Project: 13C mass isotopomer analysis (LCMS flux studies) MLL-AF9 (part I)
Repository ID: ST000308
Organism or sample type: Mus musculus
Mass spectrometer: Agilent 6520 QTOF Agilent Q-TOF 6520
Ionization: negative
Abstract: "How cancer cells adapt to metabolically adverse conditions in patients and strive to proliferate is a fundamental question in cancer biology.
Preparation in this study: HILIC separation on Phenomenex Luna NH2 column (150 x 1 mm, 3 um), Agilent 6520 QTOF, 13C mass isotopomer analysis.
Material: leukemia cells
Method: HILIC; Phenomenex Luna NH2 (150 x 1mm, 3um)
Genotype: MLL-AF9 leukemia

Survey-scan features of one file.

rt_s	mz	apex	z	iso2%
1123	488.271	1.5e3	-	-
1123	517.272	1.5e3	-	-
1124	340.995	5.1e3	-	-
1124	444.238	2.2e3	-	-
1126	519.934	2.0e3	-	-
1126	458.220	1.4e3	-	-
1127	531.282	1.4e3	1	-
1128	489.273	2.0e3	-	-
1128	389.123	1.5e3	-	-
1129	479.969	2.0e3	-	-
1129	515.948	1.8e3	-	-
1129	502.257	1.3e3	-	-
1132	652.046	2.5e3	-	-
1132	517.265	1.4e3	-	-
1133	146.865	4.2e3	-	-
1134	655.830	2.5e3	-	-
1134	588.977	1.6e3	-	-
1135	516.970	2.6e3	2	-
1135	535.948	2.4e3	-	-
1135	148.862	1.6e3	-	-
1135	547.951	1.5e3	1	42
1135	605.898	1.5e3	1	-
1136	581.900	5.3e3	-	-
1136	158.924	2.6e3	-	-
1136	510.000	2.3e3	-	-
1136	408.011	2.1e3	-	-
1136	639.855	2.0e3	1	-
1136	263.474	1.8e3	-	-
1136	623.937	1.7e3	1	79
1136	585.912	1.6e3	-	-
1136	657.830	1.5e3	1	-
1137	587.975	4.3e3	-	-
1137	134.046	2.7e3	-	-
1137	201.024	2.6e3	-	-
1137	567.933	2.4e3	1	-
1137	675.822	2.2e3	1	96
1137	192.957	2.0e3	-	-
1137	392.900	1.6e3	-	-
1138	579.909	3.2e3	-	-
1138	346.060	2.0e3	-	-
1139	583.901	1.6e3	-	-
1140	347.090	1.3e3	-	-
1140	485.970	1.3e3	-	-
1141	144.868	4.5e3	-	-
1141	540.906	2.6e3	1	81
1141	578.863	2.2e3	-	-
1142	520.915	5.9e3	1	17
1142	402.994	2.3e3	1	-
1142	504.938	1.6e3	-	-
1143	766.104	2.5e3	-	-
1144	486.249	1.8e3	-	-
1144	558.871	1.4e3	-	-
1144	338.989	1.3e3	-	-
1145	382.548	1.4e3	2	-
1146	499.278	1.4e3	-	-
1146	502.247	1.3e3	-	-
1146	330.081	1.3e3	-	-
1147	503.272	2.3e3	-	-
1147	329.092	1.8e3	-	-
1147	196.902	1.3e3	-	-
1147	488.266	1.3e3	-	-
1148	487.280	3.9e3	-	-
1148	325.029	2.9e3	1	-
1148	358.154	1.5e3	-	-
1148	327.033	1.3e3	-	-
1149	782.038	2.7e3	1	18
1149	501.264	2.2e3	-	-
1149	173.955	1.3e3	-	-
1150	744.082	5.6e3	1	-
1150	274.051	2.5e3	-	-
1150	517.268	1.4e3	-	-
1151	110.898	3.2e3	-	-
1151	345.088	3.0e3	-	-
1151	371.536	2.2e3	2	-
1151	214.913	1.5e3	-	-
1151	401.196	1.3e3	-	-
1153	331.102	2.4e3	-	-
1153	210.930	1.7e3	-	-
1153	261.056	1.3e3	-	-
1153	372.133	1.2e3	-	-
1154	304.063	1.3e3	-	-
1157	618.233	1.3e3	-	-
1158	325.030	2.4e3	1	-
1159	115.076	1.3e3	-	-
1162	134.893	2.2e3	-	-
1162	307.079	1.7e3	-	-
1163	235.181	1.4e3	-	-
1163	173.957	1.3e3	-	-
1165	288.067	1.4e3	-	-
1166	174.953	1.8e3	-	-
1166	197.807	1.6e3	-	-
1167	195.032	1.3e3	-	-
1167	148.862	1.3e3	-	-
1168	440.872	1.5e3	-	-
1168	664.322	1.3e3	-	-
1170	488.270	1.4e3	-	-
1171	196.904	1.3e3	-	-
1175	275.934	1.6e3	-	-
1176	232.925	5.9e3	-	-
1177	271.157	1.8e3	-	-
1178	173.956	1.7e3	-	-
1181	486.249	1.4e3	-	-
1183	332.915	5.4e3	-	-
1186	471.256	1.6e3	-	-
1186	618.239	1.3e3	-	-
1187	501.264	1.8e3	-	-
1187	444.238	1.6e3	-	-
1188	330.081	1.4e3	-	-
1189	521.982	3.4e3	1	11
1189	249.036	3.2e3	-	-
1189	210.932	2.1e3	-	-
1190	234.922	1.3e3	-	-
1191	283.262	1.3e3	-	-
1192	517.269	1.3e3	-	-
1194	261.052	1.3e3	-	-
1195	488.274	1.6e3	-	-
1195	501.259	1.6e3	-	-
1196	329.095	1.3e3	-	-
1198	805.985	5.9e3	1	-
1198	141.015	1.7e3	-	-
1198	423.094	1.3e3	-	-
1198	705.989	1.3e3	-	-
1199	249.034	2.5e3	-	-
1199	379.908	1.8e3	-	-
1199	956.974	1.5e3	-	-
1199	880.021	1.4e3	-	-
1199	458.219	1.4e3	-	-
1200	311.911	2.2e3	-	-
1200	489.274	1.8e3	-	-
1203	283.265	1.4e3	-	-
1203	517.267	1.2e3	-	-
1204	234.925	1.3e3	-	-
1205	210.933	2.1e3	-	-
1206	389.126	1.4e3	-	-
1208	330.084	1.4e3	-	-
1209	255.231	2.1e3	-	-
1209	233.924	1.3e3	-	-
1210	198.953	2.3e3	-	-
1214	636.246	1.3e3	-	-
1215	112.896	1.7e3	-	-
1217	634.248	2.6e3	1	45
1218	210.930	2.2e3	-	-
1220	423.093	1.3e3	-	-
1223	174.952	2.0e3	-	-
1223	197.806	1.6e3	-	-
1223	517.269	1.3e3	-	-
1224	201.024	1.3e3	-	-
1227	388.125	1.8e3	-	-
1229	337.897	1.3e3	-	-
1230	618.236	1.3e3	-	-
1232	330.079	1.4e3	-	-
1233	214.913	2.4e3	-	-
1234	173.955	1.5e3	-	-
1236	196.902	1.9e3	-	-
1240	261.055	1.3e3	-	-
1240	148.862	1.3e3	-	-
1243	347.088	1.3e3	-	-
1244	488.268	1.3e3	-	-
1245	201.022	1.4e3	-	-
1246	195.034	1.5e3	-	-
1247	271.153	1.3e3	-	-
1248	337.899	1.4e3	-	-
1249	174.954	2.1e3	-	-
1249	388.130	1.7e3	-	-
1250	307.077	1.9e3	-	-
1255	195.809	1.4e3	-	-
1256	234.921	1.7e3	-	-
1256	423.091	1.3e3	-	-
1257	271.156	1.6e3	-	-
1258	529.292	1.3e3	-	-
1262	207.067	1.7e3	-	-
1262	333.914	1.3e3	-	-
1263	670.222	1.2e3	-	-
1266	345.091	2.5e3	-	-
1269	283.262	1.5e3	-	-
1273	318.886	1.7e3	-	-
1273	234.923	1.5e3	-	-
1273	484.877	1.4e3	1	-
1274	335.901	1.7e3	-	-
1276	162.838	2.0e3	-	-
1277	345.087	2.3e3	-	-
1279	362.890	1.2e3	-	-
1282	201.024	1.4e3	-	-
1283	214.911	2.2e3	-	-
1283	275.933	2.0e3	-	-
1285	331.097	1.4e3	-	-
1286	174.952	2.8e3	-	-
1286	157.122	1.8e3	-	-
1288	335.901	1.7e3	-	-
1292	381.904	1.8e3	-	-
1292	333.912	1.4e3	-	-
1294	337.896	1.9e3	-	-
1296	381.906	1.5e3	-	-
1297	278.928	1.3e3	-	-
1298	275.935	1.8e3	-	-
1301	434.891	2.3e3	-	-
1301	345.088	1.9e3	-	-
1301	307.078	1.7e3	-	-
1301	333.914	1.6e3	-	-
1302	255.231	1.9e3	-	-
1307	274.051	1.5e3	-	-
1307	148.862	1.3e3	-	-
1307	283.260	1.3e3	-	-
1308	248.971	2.4e3	-	-
1308	207.067	1.6e3	-	-
1315	483.881	1.4e3	-	-
1317	362.893	1.6e3	-	-
1317	132.885	1.4e3	-	-
1319	381.904	1.9e3	-	-
1320	325.027	1.3e3	-	-
1321	331.917	4.2e3	-	-
1322	134.892	1.6e3	-	-
1325	198.952	2.8e3	-	-
1325	233.922	2.6e3	-	-
1325	439.873	2.2e3	-	-
1326	275.933	2.3e3	-	-
1327	329.921	3.9e3	-	-
1327	382.902	1.2e3	-	-
1328	277.930	1.6e3	-	-
1331	197.806	1.8e3	-	-
1334	380.904	6.2e3	-	-
1335	333.914	1.6e3	-	-
1341	805.986	5.1e3	1	-
1345	315.903	1.2e3	-	-
1346	484.878	1.7e3	-	-
1349	313.906	3.7e3	-	-
1349	249.037	1.5e3	-	-
1349	307.079	1.5e3	-	-
1349	134.895	1.5e3	-	-
1354	249.035	1.4e3	-	-
1359	255.229	1.3e3	-	-
1360	249.037	1.3e3	-	-
1361	307.077	1.5e3	-	-
1362	314.904	6.0e3	-	-
1365	132.885	1.6e3	-	-
1368	174.953	2.5e3	-	-
1373	362.893	1.6e3	-	-
1374	379.907	3.0e3	-	-
1374	439.873	2.4e3	-	-
1375	277.927	1.6e3	-	-
1375	263.003	1.3e3	-	-
1377	283.259	1.3e3	-	-
1379	128.891	2.6e3	-	-
1379	318.886	1.9e3	-	-
1380	333.913	1.3e3	-	-
1382	130.887	2.7e3	-	-
1382	275.933	2.0e3	-	-
1384	277.931	1.5e3	-	-
1385	440.870	4.6e3	-	-
1385	209.932	1.3e3	-	-
1386	134.894	1.5e3	-	-
1387	288.908	1.3e3	-	-
1388	196.901	2.1e3	-	-
1397	214.912	2.7e3	-	-
1404	338.894	2.1e3	-	-
1404	441.870	1.8e3	-	-
1405	174.952	2.7e3	-	-
1408	174.955	2.8e3	-	-
1413	805.988	2.7e3	1	-
1413	128.890	2.5e3	-	-
1413	292.891	1.5e3	-	-
1416	805.983	3.4e3	-	-
1416	487.280	1.4e3	-	-
1418	148.861	1.4e3	-	-
1420	315.903	1.2e3	-	-
1423	255.231	1.8e3	-	-
1423	503.274	1.2e3	-	-
1425	442.868	1.4e3	-	-
1432	362.892	1.3e3	1	-
1434	277.932	1.4e3	-	-
1436	311.909	3.4e3	-	-
1437	156.943	1.7e3	-	-
1440	283.262	1.6e3	-	-
1441	195.810	1.3e3	-	-
1443	249.036	1.4e3	-	-
1443	434.893	1.3e3	-	-
1445	362.891	1.3e3	-	-
1450	981.019	3.1e3	1	-
1452	277.928	1.3e3	-	-
1453	337.896	3.1e3	-	-
1457	277.931	1.7e3	-	-
1457	263.003	1.3e3	-	-
1463	441.873	1.8e3	-	-
1466	329.920	3.0e3	-	-
1472	362.896	1.3e3	-	-
1476	956.975	1.4e3	-	-
1487	396.863	2.4e3	1	-
1489	503.273	1.2e3	-	-
1490	379.906	2.2e3	-	-
1493	249.036	1.3e3	-	-
1494	705.991	3.7e3	-	-
1494	896.019	3.7e3	-	-
1495	283.261	1.3e3	-	-
1499	880.023	2.1e3	-	-
1499	855.979	1.6e3	-	-
1499	141.014	1.3e3	-	-
1500	896.016	2.5e3	-	-
1503	119.034	3.5e3	-	-
1503	263.004	1.4e3	-	-
1508	174.956	2.8e3	-	-
1510	705.988	2.6e3	-	-
1515	263.002	1.4e3	-	-
1516	379.907	1.8e3	-	-
1516	441.867	1.5e3	-	-
1526	896.017	3.1e3	-	-
1526	705.994	2.6e3	-	-
1527	335.900	3.1e3	-	-
1533	274.879	1.3e3	-	-
1535	130.887	2.8e3	-	-
1548	255.234	1.4e3	-	-
1550	329.091	1.3e3	-	-
1561	338.894	2.2e3	-	-
1563	275.932	1.5e3	-	-
1564	470.254	1.4e3	-	-
1567	277.929	1.3e3	-	-
1569	196.901	2.0e3	-	-
1569	263.004	1.6e3	-	-
1570	311.909	3.0e3	-	-
1571	288.908	1.9e3	-	-
1573	422.105	1.3e3	-	-
1574	207.067	2.6e3	-	-
1574	422.107	1.4e3	-	-
1574	345.088	1.3e3	-	-
1575	174.954	3.4e3	-	-
1575	173.956	3.4e3	-	-
1575	234.921	2.6e3	-	-
1575	263.003	1.5e3	-	-
1576	155.945	2.2e3	-	-
1577	233.922	3.2e3	-	-
1578	210.930	4.1e3	-	-
1579	286.910	3.6e3	-	-
1579	249.037	1.8e3	-	-
1579	310.901	1.3e3	-	-
1580	156.943	1.7e3	-	-
1580	513.287	1.5e3	-	-
1580	437.106	1.4e3	-	-
1581	664.318	6.2e3	1	55
1582	423.092	1.4e3	-	-
1582	500.255	1.4e3	-	-
1584	543.284	1.5e3	-	-
1584	562.205	1.3e3	-	-
1584	647.332	1.3e3	-	-
1584	274.050	1.2e3	-	-
1585	292.889	3.3e3	-	-
1585	703.335	2.2e3	1	-
1585	197.809	1.9e3	-	-
1585	719.340	1.6e3	-	-
1585	840.382	1.5e3	-	-
1586	721.343	2.1e3	1	90
1586	527.271	2.0e3	-	-
1587	136.935	5.3e3	-	-
1587	678.311	2.3e3	-	-
1587	621.291	1.7e3	-	-
1587	502.249	1.6e3	-	-
1587	683.330	1.5e3	-	-
1588	680.318	2.7e3	-	-
1588	708.348	2.1e3	-	-
1588	692.330	2.0e3	-	-
1588	682.316	1.8e3	-	-
1588	345.088	1.7e3	-	-
1588	634.267	1.5e3	-	-
1588	696.324	1.4e3	-	-
1588	735.358	1.3e3	-	-
1589	705.344	3.3e3	1	-
1589	707.353	3.0e3	-	-
1589	268.155	2.4e3	-	-
1589	634.276	1.4e3	-	-
1589	781.378	1.3e3	1	-
1589	876.393	1.3e3	-	-
1590	162.838	2.6e3	-	-
1590	709.351	2.5e3	-	-
1590	719.350	2.0e3	1	-
1590	681.336	1.9e3	-	-
1590	738.343	1.8e3	-	-
1590	710.340	1.8e3	-	-
1590	736.355	1.8e3	-	-
1590	725.351	1.7e3	-	-
1590	874.397	1.7e3	-	-
1590	737.352	1.6e3	-	-
1590	712.331	1.5e3	-	-
1590	813.396	1.3e3	-	-
1591	662.313	3.1e3	-	-
1591	739.352	2.4e3	1	59
1591	723.357	2.1e3	-	-
1591	727.353	2.0e3	-	-
1591	855.425	1.8e3	-	-
1591	738.352	1.7e3	-	-
1591	695.332	1.6e3	-	-
1591	779.393	1.5e3	-	-
1591	329.232	1.5e3	-	-
1591	471.254	1.4e3	-	-
1591	548.127	1.3e3	-	-
1591	796.374	1.3e3	-	-
1591	856.410	1.3e3	-	-
1591	618.326	1.3e3	-	-
1592	691.344	2.8e3	1	80
1592	713.335	1.7e3	-	-
1592	889.407	1.6e3	-	-
1592	694.328	1.5e3	-	-
1592	620.296	1.4e3	-	-
